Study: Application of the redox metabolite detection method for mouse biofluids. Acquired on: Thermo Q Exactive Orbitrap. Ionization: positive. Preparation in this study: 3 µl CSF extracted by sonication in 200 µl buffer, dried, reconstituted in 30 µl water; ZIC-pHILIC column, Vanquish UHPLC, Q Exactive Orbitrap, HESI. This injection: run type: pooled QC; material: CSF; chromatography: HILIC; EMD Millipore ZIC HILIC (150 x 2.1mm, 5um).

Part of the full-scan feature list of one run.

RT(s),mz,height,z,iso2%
709,619.165,2.5e5,1,13
712,142.938,3.1e5,-,-
714,164.920,2.4e5,-,-
714,262.887,1.7e5,-,-
716,74.096,3.5e6,-,-
720,180.086,1.7e5,-,-
723,203.150,1.4e5,-,-
727,162.076,1.9e5,-,-
729,74.096,3.2e6,-,-
731,243.965,2.2e5,-,-
734,164.103,1.6e5,-,-
736,74.096,3.5e6,-,-
738,139.018,1.6e5,-,-
742,74.096,3.6e6,-,-
753,414.005,2.7e5,-,-
755,74.096,3.8e6,-,-
769,189.160,9.0e5,1,-
771,165.087,1.8e5,-,-
771,147.076,1.4e5,-,-
777,114.091,4.8e5,-,-
777,191.139,4.6e5,1,-
777,135.101,4.2e5,-,-
784,128.953,6.9e5,-,-
797,97.991,1.4e5,-,-
801,114.091,4.5e5,-,-
808,161.128,1.3e5,-,-
810,165.087,1.6e5,-,-
810,414.005,1.4e5,-,-
812,139.018,1.4e5,-,-
815,114.091,4.2e5,-,-
819,157.170,2.3e5,-,-
821,128.953,7.0e5,-,-
826,414.005,1.9e5,-,-
826,147.076,1.5e5,-,-
830,114.091,4.5e5,-,-
841,74.096,4.1e6,-,-
841,135.101,3.7e5,-,-
844,139.018,1.3e5,-,-
847,191.077,1.4e5,-,-
848,147.113,1.7e6,1,-
848,130.086,9.7e5,1,-
850,155.127,6.3e5,-,-
850,137.103,3.3e5,-,-
854,139.018,1.1e5,-,-
857,74.096,6.6e6,-,-
857,114.091,4.8e5,-,-
857,246.181,1.6e5,1,-
857,136.950,1.1e5,-,-
860,175.119,4.1e5,-,-
866,139.018,1.2e5,-,-
880,175.119,4.8e6,-,-
885,175.119,5.7e6,1,-
885,135.101,4.2e5,-,-
886,139.018,1.3e5,-,-
889,185.127,5.4e6,-,-
889,74.096,5.1e6,-,-
889,114.091,4.7e5,-,-
891,184.124,2.8e5,-,-
910,414.005,2.3e6,1,-
910,418.961,6.4e5,-,-
910,185.092,1.7e5,-,-
910,147.076,1.2e5,-,-
910,238.099,1.1e5,1,31
916,74.096,5.3e6,-,-
919,139.018,1.2e5,-,-
925,114.091,4.6e5,-,-
931,135.101,4.1e5,-,-
934,139.123,5.1e5,-,-
934,113.107,2.3e5,-,-
946,102.128,1.7e5,-,-
952,128.953,6.7e5,-,-
961,74.096,4.2e6,-,-
961,114.091,4.7e5,-,-
966,139.123,5.4e5,-,-
984,139.123,5.7e5,-,-
984,113.107,2.7e5,-,-
987,114.091,4.8e5,-,-
1002,114.091,4.7e5,-,-
1019,74.096,3.3e6,-,-
1020,139.123,5.3e5,-,-
1028,74.096,3.5e6,-,-
1028,139.123,5.4e5,-,-
1028,114.091,4.8e5,-,-
1028,111.092,1.6e5,-,-
1028,194.084,1.3e5,-,-
1035,74.096,3.3e6,-,-
1046,114.091,4.4e5,-,-
1052,114.091,4.7e5,-,-
1058,74.096,3.2e6,-,-
1058,339.263,1.7e5,-,-
1075,114.091,4.7e5,-,-
1084,74.096,3.0e6,-,-
1085,164.103,1.4e5,-,-
1085,197.017,1.4e5,-,-
1097,143.039,3.2e5,-,-
1099,139.123,5.3e5,-,-
1100,374.903,1.5e5,-,-
1102,74.096,3.5e6,-,-
1103,198.001,1.6e5,-,-
1109,143.039,3.0e5,-,-
1117,128.953,9.6e5,-,-
1120,274.944,1.1e5,-,-
1124,139.123,5.6e5,-,-
1124,114.091,4.9e5,-,-
1124,165.087,3.2e5,-,-
1130,74.096,2.6e6,-,-
1130,128.953,1.3e6,-,-
1133,296.925,1.9e5,-,-
1141,128.953,2.8e6,-,-
1141,218.949,1.4e5,-,-
1143,202.921,2.1e5,-,-
1144,74.096,3.5e6,-,-
1144,139.123,6.9e5,-,-
1146,180.964,1.7e5,-,-
1146,308.885,1.4e5,-,-
1152,128.953,8.2e6,-,-
1155,114.091,4.6e5,-,-
1159,135.101,4.5e5,-,-
1159,128.948,1.1e5,-,-
1162,656.801,1.2e5,-,-
1164,128.948,1.6e5,-,-
1168,667.792,1.1e5,-,-
1174,645.810,1.1e5,-,-
1174,711.754,1.1e5,-,-
1176,486.838,9.9e5,1,6
1176,135.101,5.2e5,-,-
1176,658.773,4.9e5,1,-
1176,358.892,3.2e5,-,-
1176,720.774,3.0e5,1,-
1176,698.791,2.7e5,-,-
1176,570.846,2.4e5,1,-
1176,420.866,2.2e5,-,-
1176,804.757,2.1e5,-,-
1176,354.894,2.0e5,-,-
1176,782.774,1.9e5,-,-
1176,605.791,1.8e5,-,-
1176,398.884,1.3e5,-,-
1176,738.811,1.2e5,-,-
1177,446.845,1.6e6,1,-
1177,402.882,6.3e5,-,-
1177,530.828,4.1e5,-,-
1177,636.792,3.8e5,-,-
1177,508.846,3.5e5,-,-
1177,592.801,3.5e5,1,37
1177,614.809,3.3e5,1,-
1177,128.958,2.5e5,-,-
1177,676.809,2.5e5,-,-
1177,486.864,2.5e5,-,-
1177,654.828,2.2e5,-,-
1177,826.738,1.8e5,1,-
1177,499.827,1.3e5,-,-
1177,844.773,1.2e5,-,-
1179,234.917,8.4e6,1,1
1179,340.881,3.0e6,1,2
1179,318.899,9.4e5,1,-
1179,208.938,8.6e5,-,-
1179,296.917,5.7e5,1,-
1179,212.032,1.4e5,-,-
1180,128.953,4.1e7,1,1
1180,274.910,6.2e6,1,-
1180,168.946,4.1e6,1,-
1180,552.810,1.0e6,1,3
1180,314.902,4.5e5,-,-
1180,464.882,2.2e5,-,-
1180,234.077,2.2e5,-,-
1180,157.083,1.4e5,-,-
1182,380.874,2.0e6,-,-
1182,424.864,6.7e5,-,-
1182,114.091,5.8e5,-,-
1182,252.928,5.6e5,-,-
1182,592.828,3.1e5,1,-
1182,698.764,1.8e5,-,-
1182,742.756,1.6e5,-,-
1182,760.792,1.3e5,-,-
1182,526.883,1.2e5,-,-
1182,632.846,1.2e5,-,-
1182,581.837,1.1e5,-,-
1183,764.737,2.0e5,-,-
1183,380.899,1.2e5,-,-
1183,625.785,1.2e5,-,-
1185,128.948,3.0e5,-,-
1186,74.096,2.7e6,-,-
1186,140.971,1.9e5,-,-
1186,128.960,1.3e5,-,-
1188,541.819,1.8e5,-,-
1189,135.101,4.5e5,-,-
1191,74.096,2.1e6,-,-
1201,139.123,5.1e5,-,-
1209,144.927,1.0e6,-,-
1210,114.091,4.7e5,-,-
1210,290.884,3.3e5,-,-
1210,250.891,3.3e5,-,-
1210,396.848,1.6e5,-,-
1212,356.855,1.7e5,-,-
1215,139.123,6.1e5,-,-
1216,74.096,3.0e6,-,-
1216,184.920,1.7e5,-,-
1219,144.927,1.3e6,-,-
1221,266.865,2.2e5,-,-
1221,306.857,1.7e5,-,-
1224,74.096,2.9e6,-,-
1224,160.901,6.9e5,-,-
1229,143.039,2.3e5,-,-
1229,282.839,1.3e5,-,-
1233,160.901,8.4e5,-,-
1233,176.875,2.4e5,-,-
1233,200.894,1.4e5,-,-
1235,114.091,4.6e5,-,-
1235,162.899,1.2e5,-,-
1236,74.096,2.8e6,-,-
1244,74.096,2.9e6,1,-
1251,114.091,4.5e5,-,-
1256,128.953,7.7e5,-,-
